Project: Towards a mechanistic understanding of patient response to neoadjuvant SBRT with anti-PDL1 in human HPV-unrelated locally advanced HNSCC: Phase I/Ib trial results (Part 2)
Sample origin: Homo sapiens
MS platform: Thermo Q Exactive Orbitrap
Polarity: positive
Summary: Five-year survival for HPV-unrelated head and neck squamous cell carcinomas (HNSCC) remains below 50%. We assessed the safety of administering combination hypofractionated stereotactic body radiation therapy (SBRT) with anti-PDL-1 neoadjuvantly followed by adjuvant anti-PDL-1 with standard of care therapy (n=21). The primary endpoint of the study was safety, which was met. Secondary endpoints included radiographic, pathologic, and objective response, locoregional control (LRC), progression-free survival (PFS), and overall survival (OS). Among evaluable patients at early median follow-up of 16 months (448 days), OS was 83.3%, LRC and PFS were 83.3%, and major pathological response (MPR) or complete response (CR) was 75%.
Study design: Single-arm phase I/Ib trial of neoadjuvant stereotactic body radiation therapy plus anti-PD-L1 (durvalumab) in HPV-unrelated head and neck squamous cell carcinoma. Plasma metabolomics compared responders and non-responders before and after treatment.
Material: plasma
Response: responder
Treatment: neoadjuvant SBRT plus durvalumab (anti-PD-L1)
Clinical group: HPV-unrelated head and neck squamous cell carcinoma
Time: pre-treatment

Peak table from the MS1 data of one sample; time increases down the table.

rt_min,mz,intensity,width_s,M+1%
3.30,236.998,1.6e4,11,-
3.30,281.164,1.5e4,32,-
3.30,830.567,1.3e4,3,-
3.30,810.594,1.1e4,11,-
3.30,726.560,1.0e4,11,-
3.30,733.557,8.9e3,11,-
3.30,675.543,8.1e3,6,-
3.30,813.682,7.4e3,7,-
3.30,734.566,7.0e3,3,-
3.30,835.603,6.7e3,8,-
3.30,839.512,5.5e3,9,-
3.30,172.956,5.1e3,11,-
3.30,706.537,4.5e3,7,-
3.30,199.180,4.4e3,3,-
3.30,216.923,4.1e3,11,-
3.30,115.087,4.0e3,4,-
3.30,604.311,3.7e3,6,-
3.30,796.620,3.7e3,12,54
3.30,759.631,3.4e3,8,-
3.30,258.980,3.3e3,3,-
3.30,856.581,3.2e3,6,-
3.30,753.589,3.2e3,4,-
3.30,290.074,3.1e3,3,-
3.30,784.076,3.0e3,6,-
3.30,195.993,2.7e3,22,-
3.30,822.536,2.5e3,5,62
3.30,867.541,2.3e3,4,-
3.30,214.180,2.2e3,5,-
3.30,151.123,2.2e3,5,-
3.30,129.102,1.9e3,6,-
3.30,774.600,1.9e3,6,-
3.30,430.376,1.4e3,3,-
3.31,769.559,5.7e3,8,-
3.31,563.428,3.9e3,3,-
3.31,753.053,3.8e3,10,65
3.31,702.562,3.6e3,3,-
3.31,865.527,3.3e3,4,-
3.31,864.520,3.2e3,12,-
3.31,783.067,2.8e3,13,-
3.31,281.247,2.5e3,3,-
